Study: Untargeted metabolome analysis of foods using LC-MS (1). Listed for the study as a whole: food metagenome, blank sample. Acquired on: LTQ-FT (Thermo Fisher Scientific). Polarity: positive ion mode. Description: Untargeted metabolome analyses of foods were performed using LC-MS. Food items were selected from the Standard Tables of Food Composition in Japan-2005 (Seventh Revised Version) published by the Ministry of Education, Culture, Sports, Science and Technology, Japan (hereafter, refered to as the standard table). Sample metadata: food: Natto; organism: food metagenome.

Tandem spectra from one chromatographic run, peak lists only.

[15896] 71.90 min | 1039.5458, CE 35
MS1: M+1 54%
363.1522 (26), 441.2202 (58), 551.8825 (14), 606.4253 (28), 668.7512 (14), 810.9119 (28), 881.3716 (31), 940.5094 (60), 996.9844 (48), 1008.3269 (100), 1010.0730 (70), 1022.0929 (44)

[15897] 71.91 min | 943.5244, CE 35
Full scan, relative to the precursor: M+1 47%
536.5929 (39), 556.4496 (65), 568.5023 (39), 624.4087 (25), 658.1799 (42), 822.3409 (54), 850.9661 (100), 889.6558 (37), 892.6416 (58), 897.3544 (29), 900.6624 (28), 904.3335 (40), 917.8967 (26), 930.6177 (44)

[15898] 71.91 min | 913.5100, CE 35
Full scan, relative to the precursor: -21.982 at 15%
362.4258 (27), 500.4326 (100), 525.2498 (25), 537.6032 (29), 597.4124 (33), 630.5891 (41), 667.1608 (24), 741.8625 (40), 757.2949 (24), 863.0417 (97), 873.2103 (37), 874.5302 (96), 877.7638 (57), 883.0626 (49)

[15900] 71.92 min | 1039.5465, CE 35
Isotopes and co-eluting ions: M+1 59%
385.1491 (9), 521.2726 (12), 612.9398 (20), 672.4442 (23), 683.5881 (34), 719.4979 (17), 867.6722 (31), 886.6792 (12), 909.7740 (32), 939.4728 (26), 959.4846 (15), 1005.3621 (19), 1021.8187 (100), 1022.7717 (11)

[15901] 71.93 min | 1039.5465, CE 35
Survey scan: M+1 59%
704.5971 (100)

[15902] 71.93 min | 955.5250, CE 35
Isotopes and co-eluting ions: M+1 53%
505.2744 (25), 624.7222 (27), 633.5686 (60), 678.0180 (20), 688.7982 (35), 708.4659 (19), 769.7339 (39), 799.1009 (35), 849.4116 (26), 867.6589 (35), 876.3992 (64), 901.5187 (48), 926.1139 (100), 944.2883 (46)

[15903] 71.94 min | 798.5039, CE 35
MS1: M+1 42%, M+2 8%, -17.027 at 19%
405.4276 (20), 406.2986 (37), 424.3424 (29), 442.3464 (43), 582.4661 (23), 599.8508 (72), 600.5218 (100), 618.0279 (49), 684.9071 (25), 751.2521 (24), 758.6078 (18), 760.9949 (22), 773.1848 (35), 780.4965 (58)

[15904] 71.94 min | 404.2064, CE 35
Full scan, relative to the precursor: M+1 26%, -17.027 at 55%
182.0928 (4), 355.1675 (4), 369.3138 (4), 386.3878 (21), 387.1811 (100)

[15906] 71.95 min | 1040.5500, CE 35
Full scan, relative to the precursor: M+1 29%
544.4646 (22), 724.1396 (22), 825.5995 (18), 827.6826 (19), 878.7605 (46), 908.4749 (20), 909.6495 (34), 942.6949 (19), 953.4231 (24), 983.7823 (27), 985.5626 (18), 994.4597 (19), 1018.2720 (100), 1022.1216 (21)

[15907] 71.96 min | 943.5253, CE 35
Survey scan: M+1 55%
441.4520 (44), 457.3702 (30), 633.1837 (25), 657.3617 (19), 678.6430 (41), 757.1171 (20), 778.4620 (36), 781.3986 (30), 820.2842 (16), 828.1796 (59), 899.2065 (41), 910.4084 (100), 916.6118 (23), 925.6854 (40)

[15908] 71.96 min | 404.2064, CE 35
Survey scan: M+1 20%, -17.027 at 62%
355.1154 (3), 386.4130 (17), 387.1125 (100)

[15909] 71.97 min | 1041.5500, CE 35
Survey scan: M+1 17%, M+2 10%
380.8393 (25), 451.1997 (61), 564.1740 (73), 671.8480 (51), 677.4982 (46), 698.9805 (41), 699.6299 (86), 700.3581 (32), 706.3622 (65), 756.6509 (52), 819.4269 (25), 961.2834 (52), 991.7498 (79), 1023.6416 (100)

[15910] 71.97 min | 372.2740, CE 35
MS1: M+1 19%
354.3471 (100)

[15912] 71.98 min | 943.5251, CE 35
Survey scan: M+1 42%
613.1361 (43), 625.6442 (89), 657.4059 (100), 714.6576 (61), 777.6292 (82), 797.3177 (40), 815.0604 (71), 839.3007 (63), 847.8439 (55), 853.1169 (51), 869.6668 (55), 878.0302 (51), 911.0285 (48), 925.4011 (76)

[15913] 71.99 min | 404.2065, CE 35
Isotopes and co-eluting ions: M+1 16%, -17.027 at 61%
355.2113 (4), 386.3999 (15), 387.1177 (100)

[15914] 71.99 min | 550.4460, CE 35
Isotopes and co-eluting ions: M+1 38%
472.6342 (7), 532.5350 (100), 533.6004 (5)

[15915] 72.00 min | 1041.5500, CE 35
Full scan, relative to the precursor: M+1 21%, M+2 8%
562.1005 (24), 590.2083 (28), 765.2570 (68), 769.2112 (55), 911.8601 (28), 915.7012 (100), 958.7932 (22), 1023.6584 (53)

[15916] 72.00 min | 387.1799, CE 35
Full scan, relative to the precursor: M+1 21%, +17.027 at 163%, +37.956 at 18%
119.0928 (6), 127.0320 (33), 137.1665 (8), 144.9160 (9), 172.8328 (9), 233.0954 (19), 245.0833 (10), 263.0630 (61), 265.1612 (42), 281.0974 (100), 296.3544 (5), 326.9672 (8), 341.2505 (4), 369.1664 (58)

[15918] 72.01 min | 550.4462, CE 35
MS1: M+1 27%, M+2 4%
472.4955 (4), 532.5094 (100), 533.5853 (5)

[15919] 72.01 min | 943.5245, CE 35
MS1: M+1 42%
416.4121 (25), 441.2086 (58), 577.5134 (58), 590.9988 (64), 657.4318 (49), 765.3532 (25), 781.3244 (100), 824.7679 (30), 829.3467 (23), 868.4847 (54), 896.1611 (30), 899.9254 (47), 925.0426 (21), 925.7772 (39)

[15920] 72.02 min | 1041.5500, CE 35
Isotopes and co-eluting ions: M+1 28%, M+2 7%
323.0013 (34), 415.0486 (37), 434.5093 (30), 488.3403 (29), 604.3419 (68), 662.5593 (100), 729.4489 (72), 770.5456 (60), 797.8719 (31), 846.4598 (38), 951.9624 (59), 991.3833 (28), 999.3003 (39), 1023.5891 (49)

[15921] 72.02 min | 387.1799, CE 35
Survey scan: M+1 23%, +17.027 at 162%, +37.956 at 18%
118.9649 (13), 126.9675 (23), 136.9490 (7), 144.8940 (10), 203.0466 (8), 214.9215 (4), 233.0292 (29), 245.0879 (12), 263.0385 (75), 265.0827 (33), 281.1200 (100), 368.2090 (11), 369.1666 (28), 377.9919 (5)

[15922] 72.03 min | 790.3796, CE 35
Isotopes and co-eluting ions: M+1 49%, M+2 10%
362.2571 (28), 431.1565 (38), 526.3928 (68), 528.1672 (100), 553.0659 (36), 577.4724 (41), 587.4683 (28), 603.7762 (44), 658.4820 (38), 688.3438 (60), 701.5624 (31), 745.6367 (47), 746.8261 (23), 771.7451 (47)

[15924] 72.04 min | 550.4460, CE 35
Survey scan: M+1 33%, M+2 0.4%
532.5318 (100), 533.5062 (3)

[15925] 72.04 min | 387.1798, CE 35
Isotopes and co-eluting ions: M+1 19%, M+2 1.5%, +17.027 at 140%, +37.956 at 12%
119.0661 (12), 126.9201 (15), 144.9157 (14), 185.0677 (4), 203.1100 (4), 233.1015 (23), 245.0905 (12), 262.9731 (51), 265.1041 (20), 281.1071 (100), 368.2091 (7), 369.2201 (19)

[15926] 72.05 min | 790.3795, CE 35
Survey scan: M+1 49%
415.9351 (29), 455.2200 (33), 497.4043 (28), 577.3195 (77), 626.0579 (30), 659.7722 (100), 683.9899 (41), 695.7870 (31), 704.6966 (49), 715.5597 (56), 736.9490 (41), 739.0759 (28), 771.5760 (51), 772.6745 (26)

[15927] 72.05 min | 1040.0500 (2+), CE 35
1917.9343 (14), 1919.0055 (26), 1938.1775 (100), 1941.9052 (12), 1950.5660 (12), 1958.5588 (30), 1966.5873 (23), 1969.5641 (32), 1974.8507 (34), 1981.6371 (12), 1983.5106 (13), 1987.4659 (9), 1993.2781 (15), 1997.3190 (13)

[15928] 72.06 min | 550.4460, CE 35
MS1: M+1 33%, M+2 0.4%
532.5118 (100), 533.6266 (39)

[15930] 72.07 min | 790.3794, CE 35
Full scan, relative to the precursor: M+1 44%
283.9574 (30), 353.2702 (50), 441.1063 (47), 474.4531 (36), 528.1218 (64), 580.1805 (65), 635.2322 (42), 648.5892 (100), 679.5212 (66), 717.5616 (30), 725.6439 (28), 730.6172 (91), 735.8683 (35), 738.4814 (52)

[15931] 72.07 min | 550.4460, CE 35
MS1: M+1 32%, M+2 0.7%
472.5242 (5), 532.5161 (100), 533.5677 (53)

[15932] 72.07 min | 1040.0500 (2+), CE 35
1782.3512 (8), 1798.7753 (18), 1869.3754 (15), 1900.5519 (19), 1929.1129 (15), 1938.5172 (8), 1944.1296 (9), 1977.5653 (20), 1981.1317 (19), 1982.9602 (29), 1990.3312 (32), 1990.9866 (28), 1994.9250 (45), 1996.9742 (100)

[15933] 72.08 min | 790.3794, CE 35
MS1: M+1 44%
303.1397 (27), 351.9715 (36), 410.0598 (55), 598.7324 (43), 610.4089 (49), 661.5683 (73), 663.2392 (41), 680.6693 (29), 700.6508 (56), 708.9496 (97), 735.2548 (100), 773.1827 (99), 773.8948 (25), 776.8461 (38)

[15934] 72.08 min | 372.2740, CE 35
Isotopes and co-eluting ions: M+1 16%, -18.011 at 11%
354.2826 (100)

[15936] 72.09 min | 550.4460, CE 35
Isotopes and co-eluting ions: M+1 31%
472.5396 (5), 532.5529 (100), 533.5274 (43)

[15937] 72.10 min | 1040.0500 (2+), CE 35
1849.1844 (25), 1880.6002 (15), 1911.0885 (19), 1935.8778 (32), 1958.4386 (31), 1959.2820 (8), 1968.4098 (18), 1974.0920 (38), 1976.8624 (34), 1979.7552 (27), 1985.5616 (32), 1987.2933 (100), 1988.7006 (13), 1995.5236 (31)

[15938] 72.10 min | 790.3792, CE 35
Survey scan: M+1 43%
394.0518 (23), 444.1116 (73), 532.8413 (100), 602.4040 (39), 646.8472 (40), 677.0464 (96), 683.9221 (93), 704.9045 (48), 714.5107 (29), 732.4271 (68), 761.1295 (59)

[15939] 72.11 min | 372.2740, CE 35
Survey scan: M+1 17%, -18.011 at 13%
225.1200 (3), 354.2694 (100)

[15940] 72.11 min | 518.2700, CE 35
263.0405 (4), 267.1238 (3), 281.0380 (5), 369.1764 (5), 387.0999 (100)

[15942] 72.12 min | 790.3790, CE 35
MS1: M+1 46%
254.8371 (34), 528.2905 (36), 620.9114 (30), 623.2489 (34), 624.5506 (55), 631.8561 (38), 651.3199 (59), 685.7068 (100), 703.0277 (27), 717.9368 (39), 760.3616 (36), 771.4405 (45), 772.6191 (42), 773.6155 (50)

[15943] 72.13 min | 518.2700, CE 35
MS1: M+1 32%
266.9765 (4), 281.0141 (8), 369.1796 (6), 387.1310 (100)

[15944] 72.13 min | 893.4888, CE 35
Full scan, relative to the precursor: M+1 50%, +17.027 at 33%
463.4086 (23), 488.7502 (26), 506.5897 (63), 562.5822 (25), 603.6572 (29), 643.6135 (22), 685.3668 (21), 803.9228 (25), 808.4568 (60), 826.9557 (31), 840.5366 (30), 858.0217 (100), 871.1870 (23), 875.2296 (66)

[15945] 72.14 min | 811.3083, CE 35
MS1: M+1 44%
479.2340 (28), 583.3403 (27), 640.2444 (28), 664.4316 (24), 666.6245 (23), 678.9933 (31), 679.8943 (29), 690.6841 (45), 696.3365 (27), 714.1378 (25), 763.3508 (30), 792.3060 (100), 793.2518 (40), 799.1180 (33)

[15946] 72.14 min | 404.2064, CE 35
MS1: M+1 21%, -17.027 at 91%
349.8412 (3), 384.3646 (3), 386.3683 (9), 388.1956 (100), 396.0313 (4)

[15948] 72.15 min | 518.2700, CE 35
281.0742 (6), 369.2324 (8), 387.1483 (100)

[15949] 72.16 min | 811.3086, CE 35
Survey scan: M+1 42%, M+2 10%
479.1276 (18), 628.0212 (100), 655.1549 (56), 672.4037 (25), 712.2421 (22), 715.8488 (13), 776.3209 (64), 793.5401 (25), 794.2817 (50)

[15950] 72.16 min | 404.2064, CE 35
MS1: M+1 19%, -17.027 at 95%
243.2181 (3), 386.1918 (6), 388.2210 (100), 396.4724 (3)

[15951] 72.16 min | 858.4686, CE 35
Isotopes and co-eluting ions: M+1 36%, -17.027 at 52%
355.2619 (39), 471.3716 (43), 487.0793 (43), 516.0027 (33), 516.8002 (100), 609.7036 (38), 689.5292 (38), 703.9828 (45), 774.6213 (45), 791.8649 (43), 792.5305 (80), 822.5966 (46), 831.4881 (42), 840.7695 (64)

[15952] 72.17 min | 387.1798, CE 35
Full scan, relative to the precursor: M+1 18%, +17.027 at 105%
119.0043 (26), 127.0224 (35), 144.8684 (15), 232.9956 (33), 233.9023 (30), 244.8531 (18), 246.0695 (22), 263.0068 (49), 263.9841 (56), 265.0663 (20), 266.1512 (18), 281.0745 (100), 282.0529 (73), 370.2188 (51)

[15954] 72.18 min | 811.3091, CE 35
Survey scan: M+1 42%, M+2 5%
480.3237 (48), 508.4069 (43), 520.4147 (36), 530.3142 (43), 533.5356 (28), 594.4383 (29), 627.2759 (26), 706.3041 (28), 729.3019 (39), 761.1364 (42), 775.1862 (45), 792.4780 (75), 793.6254 (100), 794.2448 (27)

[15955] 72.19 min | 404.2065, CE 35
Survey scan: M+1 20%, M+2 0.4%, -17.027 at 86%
281.0502 (4), 387.4435 (7), 388.1275 (100)

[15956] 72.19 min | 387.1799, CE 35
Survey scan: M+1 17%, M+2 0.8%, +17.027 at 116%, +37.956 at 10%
118.9588 (11), 120.1025 (8), 233.0746 (12), 234.0676 (28), 244.9777 (9), 246.1933 (10), 263.0306 (54), 264.0088 (78), 265.3217 (19), 266.1978 (15), 281.0444 (73), 282.1176 (100), 342.2285 (9), 370.2693 (60)

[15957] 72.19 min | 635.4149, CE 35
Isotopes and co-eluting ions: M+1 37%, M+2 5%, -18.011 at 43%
334.2982 (45), 373.2103 (61), 433.4418 (28), 441.0763 (48), 496.2319 (32), 504.5406 (77), 514.0529 (31), 549.2144 (61), 560.3817 (38), 572.4486 (25), 586.2559 (24), 603.4399 (31), 617.3465 (100), 626.0778 (46)

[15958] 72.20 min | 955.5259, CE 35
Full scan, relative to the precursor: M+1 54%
510.9875 (31), 606.3806 (24), 655.4140 (25), 750.7092 (85), 757.5652 (21), 769.7370 (24), 828.4081 (50), 831.8748 (100), 868.9714 (47), 888.5993 (61), 899.6140 (49), 916.6110 (60), 917.8559 (85), 937.5056 (77)

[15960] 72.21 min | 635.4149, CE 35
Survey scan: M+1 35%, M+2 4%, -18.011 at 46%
248.0191 (12), 329.7361 (17), 361.3300 (17), 412.0776 (9), 424.3068 (8), 434.7461 (9), 472.4589 (20), 497.3451 (10), 591.8520 (18), 608.2941 (29), 614.0334 (22), 617.4934 (100), 618.4622 (14), 625.7922 (8)

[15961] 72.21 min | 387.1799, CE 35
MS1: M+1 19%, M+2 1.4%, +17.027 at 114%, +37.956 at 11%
118.9920 (10), 126.9715 (21), 144.8793 (11), 232.8460 (10), 234.1138 (12), 246.0042 (11), 263.0730 (45), 263.9711 (48), 265.1869 (16), 266.0578 (18), 281.1191 (100), 282.1726 (52), 342.2274 (12), 370.3192 (64)

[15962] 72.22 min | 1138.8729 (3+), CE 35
1855.9523 (9), 1898.3016 (11), 1910.5402 (52), 1952.6993 (100), 1956.5084 (10), 1960.6185 (22), 1965.7867 (17), 1978.4628 (12), 1980.0133 (11), 1981.5519 (29), 1986.0826 (21), 1988.7809 (6), 1990.7473 (11), 1999.8118 (31)

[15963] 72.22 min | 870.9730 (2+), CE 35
538.4662 (8), 627.7311 (10), 671.4909 (12), 685.2968 (9), 713.1476 (45), 756.9255 (20), 804.3445 (100), 805.1459 (9), 813.2459 (78), 813.8524 (15), 814.4820 (10), 827.3812 (13), 1028.5330 (49), 1625.6827 (13)

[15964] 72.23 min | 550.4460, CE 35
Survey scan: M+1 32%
387.1385 (6), 473.5425 (4), 533.5166 (100), 534.5402 (28)

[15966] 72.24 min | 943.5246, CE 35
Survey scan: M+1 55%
357.4026 (44), 442.3203 (46), 484.4240 (49), 524.3738 (32), 668.2117 (42), 696.7360 (30), 700.3987 (36), 719.8278 (56), 813.4802 (89), 843.6929 (100), 869.5661 (34), 871.0423 (76), 917.3588 (90), 925.9929 (58)

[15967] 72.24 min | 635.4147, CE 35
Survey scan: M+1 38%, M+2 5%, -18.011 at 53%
329.3853 (26), 350.3570 (95), 362.1234 (25), 440.3803 (100), 455.1740 (25), 470.2414 (31), 534.2000 (38), 537.2106 (24), 555.8184 (47), 575.3719 (23), 602.6159 (41), 603.4554 (42), 616.9643 (32), 623.5345 (23)

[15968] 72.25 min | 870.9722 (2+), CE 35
671.5054 (22), 685.1746 (12), 713.2781 (27), 748.5173 (8), 766.2354 (6), 804.4066 (100), 805.4277 (7), 813.3388 (61), 814.4133 (16), 860.7060 (8), 895.5345 (6), 913.5367 (7), 1028.6379 (29), 1070.2743 (15)

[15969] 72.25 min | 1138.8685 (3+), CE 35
1860.7463 (15), 1909.9036 (12), 1922.7545 (18), 1932.2986 (21), 1945.1183 (17), 1948.1163 (14), 1959.6796 (18), 1963.6560 (14), 1980.3527 (100), 1986.3375 (10), 1991.5607 (27), 1994.2898 (62), 1995.6169 (12), 1998.1888 (11)

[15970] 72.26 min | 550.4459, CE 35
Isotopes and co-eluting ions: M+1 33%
387.2539 (4), 473.5702 (3), 533.5576 (100), 534.5258 (22)

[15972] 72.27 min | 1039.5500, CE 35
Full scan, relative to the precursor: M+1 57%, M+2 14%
596.5798 (28), 722.6460 (98), 990.9404 (100), 1011.6732 (96)

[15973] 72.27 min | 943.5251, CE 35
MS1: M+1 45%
472.4299 (32), 480.0490 (18), 683.4811 (10), 696.8329 (17), 708.3938 (16), 779.9583 (10), 797.0123 (100), 798.2232 (38), 849.8660 (16), 852.3497 (37), 858.3080 (14), 878.4963 (48), 923.1582 (45)

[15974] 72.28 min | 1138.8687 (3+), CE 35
1859.6726 (39), 1892.5289 (12), 1901.7863 (12), 1918.4821 (22), 1923.7996 (100), 1934.3524 (22), 1964.0157 (13), 1964.7234 (28), 1967.4293 (18), 1974.0198 (21), 1980.9789 (23), 1986.3419 (46), 1990.0109 (13), 1999.9041 (19)

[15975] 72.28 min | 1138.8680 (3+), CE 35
1094.6587 (21), 1892.6400 (19), 1901.4656 (26), 1904.4696 (56), 1920.0079 (63), 1957.1080 (96), 1958.6263 (21), 1961.7870 (29), 1967.0823 (19), 1975.9977 (48), 1983.7854 (53), 1993.6903 (71), 1998.0959 (16), 1998.9677 (100)

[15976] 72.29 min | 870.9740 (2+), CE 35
618.8333 (17), 671.5630 (17), 685.3229 (29), 713.3469 (51), 804.3615 (100), 805.0230 (14), 813.3416 (73), 814.2123 (38), 1012.8970 (12), 1028.4347 (59), 1115.7628 (15), 1161.3066 (14), 1625.7997 (14), 1720.4569 (33)

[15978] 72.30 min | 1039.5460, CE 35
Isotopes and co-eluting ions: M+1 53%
523.7783 (28), 613.8878 (26), 629.5812 (30), 658.8089 (24), 793.5793 (35), 831.5210 (34), 834.0157 (36), 855.5853 (31), 863.7402 (32), 934.3228 (41), 958.4388 (90), 987.4418 (31), 1021.6594 (100), 1027.5776 (54)

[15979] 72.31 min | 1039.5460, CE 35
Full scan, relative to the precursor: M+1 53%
354.3981 (42), 472.4215 (65), 496.0818 (95), 510.0240 (100), 546.2674 (15), 660.6549 (46), 807.6765 (28), 884.6637 (19), 926.9673 (53), 987.3564 (71)

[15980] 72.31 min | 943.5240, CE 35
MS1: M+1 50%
485.4333 (45), 487.9153 (52), 600.8729 (41), 629.0141 (58), 636.2691 (60), 803.8010 (66), 813.3548 (49), 824.6161 (100), 838.6522 (73), 852.6271 (45), 887.8375 (45), 908.5788 (45), 917.7656 (62), 926.3583 (40)

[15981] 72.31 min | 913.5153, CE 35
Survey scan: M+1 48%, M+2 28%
403.2783 (25), 691.8142 (97), 744.1328 (43), 798.5073 (23), 830.7004 (100), 832.3298 (25), 838.6198 (74), 859.3635 (35), 877.7173 (94), 895.2994 (25)

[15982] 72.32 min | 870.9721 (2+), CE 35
437.6768 (29), 757.6066 (100), 783.5931 (28), 790.1642 (31), 804.3736 (86), 813.7325 (93), 826.6832 (36), 846.3958 (31), 852.1887 (25), 852.8671 (28), 853.5933 (44), 925.3917 (33), 1002.0764 (41), 1051.3060 (26)

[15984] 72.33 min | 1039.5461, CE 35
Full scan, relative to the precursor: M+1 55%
393.0698 (89), 441.9344 (60), 703.2642 (68), 744.5657 (41), 853.5809 (81), 892.4949 (50), 908.6531 (39), 920.5964 (54), 924.7418 (91), 931.6161 (73), 996.8308 (53), 1020.8470 (62), 1021.7638 (100), 1026.3851 (60)

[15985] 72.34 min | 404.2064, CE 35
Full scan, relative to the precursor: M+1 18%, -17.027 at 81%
337.2300 (4), 355.2309 (7), 387.0145 (100)

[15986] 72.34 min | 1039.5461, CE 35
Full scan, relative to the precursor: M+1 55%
277.2676 (29), 335.7384 (21), 877.8666 (52), 992.1232 (52), 1022.1658 (73), 1023.2285 (100)

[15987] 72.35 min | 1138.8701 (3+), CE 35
1884.9802 (5), 1910.3124 (6), 1922.1434 (11), 1961.4181 (8), 1962.4266 (4), 1967.3663 (100), 1975.0553 (6), 1977.1179 (3), 1982.8712 (9), 1984.1378 (4), 1985.4338 (3), 1989.7410 (6), 1998.0302 (3)

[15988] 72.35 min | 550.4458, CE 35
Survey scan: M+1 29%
387.0605 (4), 473.5515 (5), 533.5480 (100), 534.5944 (19)

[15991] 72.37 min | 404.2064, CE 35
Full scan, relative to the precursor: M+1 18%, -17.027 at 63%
355.4026 (7), 387.0130 (100)

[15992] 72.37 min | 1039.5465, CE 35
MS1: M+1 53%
337.0615 (34), 513.4978 (21), 568.3362 (100), 609.1863 (37), 820.5712 (21), 836.0649 (41), 894.5883 (78), 902.5571 (57), 919.5411 (36), 936.8082 (97), 978.7445 (19), 981.0593 (41), 992.9336 (38), 1013.3003 (59)

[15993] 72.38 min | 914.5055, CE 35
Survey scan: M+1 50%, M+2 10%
361.3528 (14), 519.3691 (4), 554.4086 (3), 708.0941 (4), 783.5026 (3), 799.7556 (5), 848.1672 (4), 875.4864 (6), 878.6381 (6), 896.5244 (100), 900.5961 (4)

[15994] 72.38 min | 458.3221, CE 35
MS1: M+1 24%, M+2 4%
238.1397 (6), 301.2691 (26), 327.2020 (56), 361.1955 (4), 412.3323 (48), 439.7835 (12), 440.3904 (100), 448.7640 (10)

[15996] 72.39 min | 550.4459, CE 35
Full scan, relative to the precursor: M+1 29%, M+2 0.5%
472.5560 (5), 532.5569 (100), 533.4783 (3)

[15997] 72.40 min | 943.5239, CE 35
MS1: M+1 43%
439.3904 (43), 596.9172 (24), 599.3276 (32), 657.1854 (41), 759.0703 (77), 763.0503 (62), 769.6430 (29), 804.3522 (100), 821.4973 (91), 867.5283 (71), 882.9977 (36), 890.7322 (64), 916.8204 (31), 925.6025 (32)

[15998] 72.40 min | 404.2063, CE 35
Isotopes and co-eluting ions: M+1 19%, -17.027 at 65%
337.3635 (3), 355.0323 (6), 363.1327 (3), 386.4422 (33), 387.1077 (100)

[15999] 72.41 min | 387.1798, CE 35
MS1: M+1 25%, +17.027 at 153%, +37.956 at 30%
119.0479 (13), 126.8936 (26), 145.0112 (8), 203.0883 (8), 206.1270 (14), 232.9295 (34), 245.0877 (11), 263.0542 (85), 265.1240 (29), 281.1210 (100), 340.9802 (26), 350.3853 (19), 368.2916 (72), 369.1972 (44)

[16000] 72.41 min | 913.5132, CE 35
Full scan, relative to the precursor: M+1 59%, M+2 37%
361.1900 (37), 519.1119 (4), 554.2446 (16), 606.5855 (6), 735.0276 (6), 798.8844 (4), 828.7607 (13), 831.5162 (9), 838.6658 (6), 841.9961 (8), 849.6553 (3), 894.2813 (9), 896.5942 (100), 899.9826 (4)

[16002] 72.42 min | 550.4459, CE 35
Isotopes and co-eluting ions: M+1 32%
532.5592 (100)

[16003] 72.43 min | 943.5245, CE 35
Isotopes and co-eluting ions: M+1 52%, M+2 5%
553.7419 (31), 581.6395 (20), 598.2850 (19), 657.2685 (31), 665.7877 (19), 726.6255 (39), 747.3229 (24), 794.3342 (29), 796.9337 (19), 803.0124 (57), 820.3885 (21), 851.7631 (100), 873.3754 (56), 925.5605 (65)

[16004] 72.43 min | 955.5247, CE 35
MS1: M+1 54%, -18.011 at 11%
543.3204 (42), 554.3438 (49), 677.3126 (50), 733.0630 (54), 744.4453 (40), 810.7672 (43), 824.0143 (45), 857.6388 (39), 905.6348 (55), 910.6288 (47), 911.7740 (68), 917.4118 (63), 937.1699 (40), 937.8041 (100)

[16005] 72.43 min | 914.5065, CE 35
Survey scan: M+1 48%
361.2036 (20), 469.3134 (4), 596.5815 (7), 658.4020 (5), 818.1717 (4), 822.5189 (7), 877.8892 (10), 879.5854 (5), 880.4133 (8), 887.0435 (6), 889.1336 (6), 894.4011 (4), 896.3460 (100), 905.7506 (5)
